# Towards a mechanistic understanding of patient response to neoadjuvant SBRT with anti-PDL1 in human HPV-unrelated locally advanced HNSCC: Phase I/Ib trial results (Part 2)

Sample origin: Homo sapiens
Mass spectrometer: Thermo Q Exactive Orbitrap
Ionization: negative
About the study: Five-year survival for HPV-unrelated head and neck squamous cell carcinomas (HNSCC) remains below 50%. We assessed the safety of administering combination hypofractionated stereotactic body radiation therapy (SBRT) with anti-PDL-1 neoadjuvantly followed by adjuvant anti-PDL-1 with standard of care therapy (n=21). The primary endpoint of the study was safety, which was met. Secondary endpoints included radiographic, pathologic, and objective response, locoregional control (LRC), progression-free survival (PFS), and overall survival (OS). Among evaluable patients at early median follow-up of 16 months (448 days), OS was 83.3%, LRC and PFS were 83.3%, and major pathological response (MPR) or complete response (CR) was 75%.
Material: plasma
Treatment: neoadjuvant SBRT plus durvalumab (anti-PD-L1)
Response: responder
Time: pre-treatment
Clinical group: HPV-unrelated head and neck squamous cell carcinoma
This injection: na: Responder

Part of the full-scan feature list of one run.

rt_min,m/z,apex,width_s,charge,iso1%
2.44,178.036,2.1e4,8,-,-
2.44,206.031,1.9e4,3,-,-
2.44,211.062,1.9e4,14,-,-
2.44,500.278,5.7e4,4,-,-
2.44,278.116,2.0e4,7,-,-
2.44,175.049,1.7e4,2,-,-
2.45,148.070,2.2e4,7,-,-
2.45,115.050,2.1e4,4,-,-
2.46,279.111,1.7e4,8,-,-
2.46,170.071,1.7e4,8,-,-
2.46,191.093,1.7e4,9,-,-
2.47,859.533,2.2e4,8,-,-
2.48,833.519,7.2e4,5,1,45
2.48,817.579,3.7e4,38,-,-
2.48,818.590,3.5e4,31,-,-
2.48,136.998,1.9e4,9,-,-
2.48,164.082,1.8e4,5,-,-
2.48,792.533,1.7e4,7,-,-
2.48,454.273,1.5e4,5,-,-
2.48,139.050,1.4e4,3,-,-
2.48,188.045,1.4e4,2,-,-
2.48,230.104,1.3e4,3,-,-
2.49,291.111,1.8e4,6,-,-
2.49,254.116,1.6e4,5,-,-
2.49,208.050,1.6e4,11,-,-
2.49,185.070,1.5e4,8,-,-
2.49,240.053,1.4e4,4,-,-
2.50,127.015,1.5e4,4,-,-
2.51,816.576,7.4e4,43,-,-
2.51,377.289,1.9e4,22,-,-
2.52,213.185,1.6e5,2,-,-
2.52,804.575,3.0e4,30,1,47
2.52,826.560,2.0e4,29,-,-
2.52,249.053,1.7e4,8,-,-
2.52,325.184,1.5e4,4,-,-
2.52,150.049,1.4e4,3,-,-
2.52,196.038,1.3e4,7,-,-
2.52,275.080,1.3e4,3,-,-
2.52,747.566,1.2e4,3,-,-
2.52,844.607,4.4e4,23,-,-
2.52,199.081,1.7e4,4,-,-
2.52,261.064,1.7e4,3,-,-
2.52,520.393,1.6e4,15,-,-
2.52,176.093,1.6e4,23,-,-
2.52,284.267,1.5e4,11,-,-
2.52,232.037,1.5e4,4,-,-
2.52,110.043,1.4e4,18,-,-
2.52,198.061,1.4e4,5,-,-
2.53,166.025,1.6e4,12,-,-
2.53,263.080,1.5e4,6,-,-
2.53,206.031,1.5e4,3,-,-
2.53,202.109,1.2e4,3,-,-
2.55,327.233,9.7e4,1,-,-
2.56,476.278,1.3e5,4,1,27
2.56,174.049,1.3e4,3,-,-
2.58,157.027,1.6e4,18,-,-
2.58,209.046,1.4e4,3,-,-
2.58,174.017,1.3e4,12,-,-
2.58,188.033,1.3e4,3,-,-
2.58,228.064,1.3e4,5,-,-
2.58,199.081,1.2e4,6,-,-
2.59,210.065,1.3e4,10,-,-
2.59,96.031,1.2e4,4,-,-
2.62,885.550,1.6e5,7,1,55
2.62,840.575,2.4e4,35,-,-
2.62,278.116,1.4e4,9,-,-
2.62,184.038,1.3e4,10,-,-
2.62,158.911,1.3e4,4,-,-
2.62,227.032,1.3e4,2,-,-
2.62,247.073,1.2e4,3,-,-
2.62,124.026,1.1e4,4,-,-
2.62,255.100,9.9e3,4,-,-
2.63,92.013,1.2e4,14,-,-
2.65,830.592,3.4e4,29,-,-
2.65,175.098,1.5e4,6,-,-
2.65,109.027,1.3e4,8,-,-
2.65,218.104,1.1e4,2,-,-
2.65,121.028,3.5e4,3,-,-
2.65,828.575,2.5e4,20,-,-
2.65,792.531,1.9e4,26,-,-
2.65,747.566,1.8e4,16,-,-
2.65,203.068,1.6e4,12,-,-
2.65,217.047,1.4e4,5,-,-
2.65,168.019,1.3e4,6,-,-
2.65,854.591,1.1e4,6,-,-
2.66,803.564,3.0e4,42,-,-
2.66,443.242,1.6e4,10,-,-
2.66,241.217,1.5e4,5,-,-
2.66,249.053,1.3e4,4,-,-
2.66,112.986,1.2e4,8,-,-
2.66,265.148,1.2e4,15,-,-
2.66,198.029,1.2e4,6,-,-
2.66,126.008,1.1e4,7,-,-
2.66,260.069,9.5e3,3,-,-
2.67,325.184,1.5e4,5,-,-
2.67,819.593,1.5e4,16,-,-
2.67,864.575,1.4e4,5,-,-
2.67,112.014,1.1e4,7,-,-
2.67,805.579,1.1e4,3,-,-
2.68,841.578,1.3e4,6,-,-
2.68,188.046,1.3e4,12,-,-
2.70,141.016,1.1e4,2,-,-
2.71,203.093,1.3e4,6,-,-
2.71,206.031,9.3e3,3,-,-
2.71,275.080,1.1e4,5,-,-
2.71,162.053,9.7e3,3,-,-
2.71,185.009,9.5e3,4,-,-
2.71,226.061,9.2e3,4,-,-
2.73,114.008,4.4e4,5,-,-
2.73,188.033,1.1e4,4,-,-
2.75,835.534,2.1e4,13,-,-
2.75,325.184,1.4e4,9,-,-
2.75,112.986,1.2e4,4,-,-
2.75,256.236,1.1e4,4,-,-
2.75,230.104,9.6e3,5,-,-
2.76,862.553,2.0e4,9,-,-
2.77,325.238,6.3e4,2,-,-
2.77,136.890,2.7e4,9,-,-
2.78,609.528,1.1e5,2,-,-
2.78,375.221,7.3e4,2,-,-
2.78,445.332,6.0e4,2,-,-
2.78,366.268,1.6e4,8,-,-
2.78,187.098,1.2e4,4,-,-
2.78,158.911,1.2e4,4,-,-
2.78,864.576,1.1e4,6,-,-
2.79,104.000,9.6e3,4,-,-
2.80,255.100,1.2e4,9,-,-
2.80,143.048,1.2e4,9,-,-
2.81,241.217,9.4e4,2,-,-
2.81,861.550,4.0e4,9,-,-
2.81,139.014,1.4e4,5,-,-
2.81,148.070,1.3e4,19,-,-
2.81,136.998,1.2e4,4,-,-
2.81,761.581,1.9e4,23,-,-
2.81,112.986,1.4e4,3,-,-
2.81,168.019,1.3e4,5,-,-
2.81,160.910,1.2e4,4,-,-
2.81,139.050,1.1e4,3,-,-
2.81,109.027,1.1e4,4,-,-
2.82,174.049,1.7e4,7,-,-
2.82,191.020,1.3e4,4,-,-
2.82,188.045,1.3e4,3,-,-
2.82,170.071,1.3e4,10,-,-
2.82,169.034,1.2e4,9,-,-
2.82,805.579,1.2e4,2,-,-
2.82,189.028,1.2e4,4,-,-
2.84,179.020,1.3e4,4,-,-
2.86,305.248,5.2e4,2,-,-
2.86,189.060,1.7e4,4,-,-
2.88,196.038,1.4e4,4,-,-
2.88,182.034,1.4e4,8,-,-
2.88,173.029,1.1e4,5,-,-
2.89,154.027,8.9e4,6,-,-
2.89,213.041,2.7e4,3,-,-
2.89,168.019,2.4e4,5,-,-
2.89,172.070,2.3e4,19,-,-
2.89,152.009,2.2e4,8,-,-
2.89,100.003,2.0e4,27,-,-
2.89,151.014,1.9e4,4,-,-
2.89,236.057,1.9e4,2,-,-
2.89,186.053,1.7e4,8,-,-
2.89,192.015,1.7e4,5,-,-
2.89,126.008,1.6e4,5,-,-
2.89,249.064,1.5e4,5,-,-
2.89,181.015,1.5e4,4,-,-
2.89,235.037,1.5e4,3,-,-
2.90,267.233,9.2e4,2,-,-
2.91,231.063,2.0e4,22,-,-
2.91,110.043,1.6e4,2,-,-
2.91,112.986,1.4e4,5,-,-
2.94,175.098,1.3e4,4,-,-
2.94,105.027,2.4e4,8,-,-
2.94,122.022,2.2e4,17,-,-
2.94,127.016,2.1e4,8,-,-
2.94,211.049,1.9e4,10,-,-
2.94,236.058,1.7e4,4,-,-
2.94,134.011,1.5e4,3,-,-
2.95,164.082,1.7e4,4,-,-
2.95,141.030,1.7e4,5,-,-
2.96,478.294,5.8e4,6,-,-
2.96,452.278,3.1e4,9,-,-
2.96,247.073,2.3e4,12,-,-
2.96,842.590,2.3e4,4,-,-
2.96,221.121,2.3e4,13,-,-
2.96,761.582,2.2e4,5,-,-
2.96,112.986,2.2e4,6,-,-
2.96,172.070,2.2e4,2,-,-
2.96,215.104,2.0e4,5,-,-
2.96,185.010,2.0e4,12,-,-
2.96,288.778,1.9e4,6,-,-
2.96,122.054,1.7e4,7,-,-
2.96,139.014,1.6e4,5,-,-
2.96,110.043,1.6e4,3,-,-
2.96,187.098,1.6e4,2,-,-
2.96,127.015,1.6e4,18,-,-
2.96,203.068,1.5e4,5,-,-
2.96,178.049,1.5e4,6,-,-
2.96,291.111,1.5e4,5,-,-
2.96,198.065,1.4e4,4,-,-
2.98,114.008,7.8e4,13,-,-
2.98,193.072,1.8e4,6,-,-
2.98,226.061,1.4e4,5,-,-
2.98,278.080,1.3e4,2,-,-
2.99,179.023,2.4e4,11,-,-
2.99,211.062,2.1e4,12,-,-
3.00,842.591,1.8e4,2,-,-
3.01,868.606,1.3e4,4,-,-
3.02,172.070,2.4e4,4,-,-
3.02,164.057,1.9e4,18,-,-
3.02,139.014,1.7e4,3,-,-
3.02,109.027,1.7e4,6,-,-
3.02,209.046,2.1e4,11,-,-
3.02,203.068,1.6e4,2,-,-
3.03,121.028,2.5e4,3,-,-
3.03,112.986,1.9e4,5,-,-
3.04,365.264,1.0e5,16,1,30
3.04,114.008,8.7e4,3,-,-
3.04,519.390,5.7e4,11,1,41
3.04,203.057,4.2e4,4,-,-
3.04,534.409,3.4e4,12,-,-
3.04,155.001,2.8e4,32,-,-
3.04,191.093,2.6e4,17,-,-
3.04,214.109,2.3e4,7,-,-
3.04,278.116,2.2e4,19,-,-
3.04,255.100,2.1e4,8,-,-
3.04,198.029,2.0e4,7,-,-
3.04,172.014,2.0e4,4,-,-
3.04,268.095,1.8e4,12,-,-
3.04,284.267,1.7e4,4,-,-
3.04,311.295,6.6e4,4,-,-
3.04,265.148,2.0e4,6,-,-
3.04,449.295,2.0e4,7,-,-
3.04,173.029,1.6e4,4,-,-
3.05,162.053,1.9e4,5,-,-
3.06,188.045,2.1e4,7,-,-
3.07,173.070,2.8e4,25,-,-
3.07,198.061,2.4e4,9,-,-
3.07,133.003,2.3e4,15,-,-
3.07,178.049,1.9e4,4,-,-
3.08,291.111,1.9e4,4,-,-
3.08,199.081,1.8e4,7,-,-
3.08,122.071,1.6e4,3,-,-
3.08,114.018,2.2e4,7,-,-
3.08,139.050,1.9e4,11,-,-
3.09,134.893,1.4e5,2,-,-
3.09,417.340,4.5e4,2,-,-
3.09,136.890,3.6e4,1,-,-
3.09,288.778,2.9e4,5,-,-
3.09,139.014,2.1e4,1,-,-
3.09,131.024,2.1e4,5,-,-
3.09,122.054,2.0e4,5,-,-
3.09,127.015,2.0e4,6,-,-
3.09,351.221,1.7e5,2,-,-
3.09,301.238,1.4e5,2,1,22
3.09,374.281,2.7e4,1,-,-
3.11,215.104,2.7e4,6,-,-
3.11,160.910,2.4e4,10,-,-
3.11,193.051,2.4e4,5,-,-
3.11,112.987,1.8e4,3,-,-
3.13,114.008,1.2e5,3,-,-
3.13,127.016,2.8e4,5,-,-
3.13,160.025,1.9e5,44,-,-
3.13,175.025,1.8e5,43,-,-
3.13,158.010,1.8e5,43,-,-
3.13,199.037,1.4e5,45,-,-
3.13,181.051,1.3e5,45,-,-
3.13,211.037,1.0e5,45,-,-
3.13,165.020,9.5e4,41,-,-
3.13,192.031,8.7e4,39,-,-
3.13,170.010,8.4e4,43,-,-
3.13,158.022,7.9e4,39,-,-
3.13,185.033,7.8e4,47,-,-
3.13,237.053,7.6e4,10,-,-
3.13,216.052,7.6e4,32,-,-
3.13,172.051,6.9e4,35,-,-
3.13,187.049,6.5e4,43,-,-
3.13,215.032,6.5e4,44,-,-
3.13,126.030,6.4e4,10,-,-
3.13,190.072,5.8e4,51,-,-
3.13,191.057,5.0e4,46,-,-
3.13,148.001,4.7e4,5,-,-
3.13,251.068,4.3e4,9,-,-
3.13,260.069,4.2e4,6,-,-
3.13,185.010,3.7e4,4,-,-
3.13,157.027,3.6e4,5,-,-
3.13,224.032,3.5e4,3,-,-
3.13,226.048,3.3e4,19,-,-
3.13,203.068,3.3e4,3,-,-
3.13,129.045,3.3e4,49,-,-
3.13,180.018,3.0e4,5,-,-
3.13,228.064,3.0e4,9,-,-
3.13,230.068,2.8e4,24,-,-
3.13,212.021,2.7e4,4,-,-
3.13,276.100,2.6e4,7,-,-
3.14,317.225,6.1e4,2,-,-
3.14,167.020,5.0e4,4,-,-
3.14,109.027,2.9e4,6,-,-
3.14,132.030,2.1e5,42,-,-
3.14,68.013,2.1e5,44,-,-
3.14,563.504,2.0e5,2,1,35
3.14,133.998,2.0e5,6,-,-
3.14,109.003,1.9e5,3,-,-
3.14,150.030,1.8e5,43,-,-
3.14,111.019,1.8e5,3,-,-
3.14,123.019,1.8e5,6,-,-
3.14,185.046,1.7e5,40,-,-
3.14,183.030,1.7e5,43,-,-
3.14,175.061,1.7e5,48,-,-
3.14,146.022,1.7e5,40,-,-
3.14,180.031,1.7e5,43,-,-
3.14,194.046,1.6e5,35,-,-
3.14,160.062,1.6e5,44,-,-
3.14,611.544,1.6e5,2,1,54
3.14,185.057,1.6e5,46,-,-
3.14,148.014,1.6e5,40,-,-
3.14,114.008,1.6e5,3,-,-
3.14,154.027,1.6e5,18,-,-
3.14,82.016,1.5e5,11,-,-
3.14,190.036,1.5e5,43,-,-
3.14,148.025,1.5e5,43,-,-
3.14,79.029,1.5e5,6,-,-
3.14,212.057,1.4e5,39,-,-
3.14,162.041,1.4e5,43,-,-
3.14,225.052,1.4e5,9,-,-
3.14,327.254,1.4e5,2,-,-
3.14,151.025,1.4e5,32,-,-
3.14,96.008,1.4e5,3,-,-
3.14,165.041,1.3e5,43,-,-
3.14,199.073,1.3e5,43,-,-
3.14,156.056,1.3e5,40,-,-
3.14,161.009,1.3e5,5,-,-
3.14,79.016,1.3e5,6,-,-
3.14,187.062,1.3e5,40,-,-
3.14,128.024,1.3e5,2,-,-
3.14,149.009,1.3e5,3,-,-
3.14,183.067,1.3e5,44,-,-
3.14,129.032,1.3e5,43,-,-
3.14,377.236,1.2e5,2,-,-
3.14,119.047,1.2e5,43,-,-
3.14,177.041,1.2e5,42,-,-
3.14,160.038,1.2e5,40,-,-
3.14,227.068,1.2e5,43,-,-
3.14,162.030,1.2e5,6,-,-
3.14,80.024,1.2e5,6,-,-
3.14,132.006,1.1e5,39,-,-
3.14,202.036,1.1e5,32,-,-
3.14,189.041,1.1e5,10,-,-
3.14,67.029,1.1e5,15,-,-
3.14,160.014,1.1e5,9,-,-
3.14,104.011,1.0e5,6,-,-
3.14,106.016,1.0e5,2,-,-
3.14,121.003,1.0e5,3,-,-
3.14,183.054,1.0e5,43,-,-
3.14,222.053,9.7e4,44,-,-
3.14,208.062,9.6e4,39,-,-
3.14,137.046,9.5e4,44,-,-
3.14,197.046,9.5e4,34,-,-
3.14,129.019,9.5e4,40,-,-
3.14,158.054,9.1e4,43,-,-
3.14,210.041,9.0e4,9,-,-
3.14,196.026,9.0e4,32,-,-
3.14,164.045,8.9e4,43,-,-
3.14,169.026,8.6e4,38,-,-
3.14,187.025,8.6e4,6,-,-
3.14,193.026,8.5e4,42,-,-
3.14,214.036,8.3e4,4,-,-
3.14,173.033,8.3e4,38,-,-
3.14,115.029,8.3e4,40,-,-
3.14,224.068,8.2e4,48,-,-
3.14,239.068,8.2e4,40,-,-
3.14,123.006,8.1e4,42,-,-
3.14,137.034,7.9e4,12,-,-
3.14,77.013,7.7e4,6,-,-
3.14,96.019,7.7e4,7,-,-
3.14,109.998,7.7e4,5,-,-
3.14,176.057,7.6e4,43,-,-
3.14,206.046,7.3e4,6,-,-
3.14,215.068,7.3e4,43,-,-
3.14,115.014,7.3e4,11,-,-
3.14,187.036,7.2e4,39,-,-
3.14,105.008,7.2e4,2,-,-
3.14,229.047,7.0e4,33,-,-
3.14,252.064,6.8e4,47,-,-
3.14,173.057,6.7e4,9,-,-
3.14,105.019,6.6e4,5,-,-
3.14,172.038,6.6e4,48,-,-
3.14,201.041,6.4e4,3,-,-
3.14,188.020,6.4e4,46,-,-
3.14,240.064,6.3e4,26,-,-
3.14,200.021,6.3e4,39,-,-
3.14,199.062,6.2e4,41,-,-
3.14,100.014,6.0e4,5,-,-
3.14,176.020,5.8e4,6,-,-
3.14,85.003,5.8e4,2,-,-
3.14,238.048,5.8e4,7,-,-
3.14,139.025,5.7e4,2,-,-
3.14,196.050,5.7e4,38,-,-
3.14,224.057,5.6e4,39,-,-
3.14,152.045,5.5e4,39,-,-
3.14,179.056,5.5e4,42,-,-
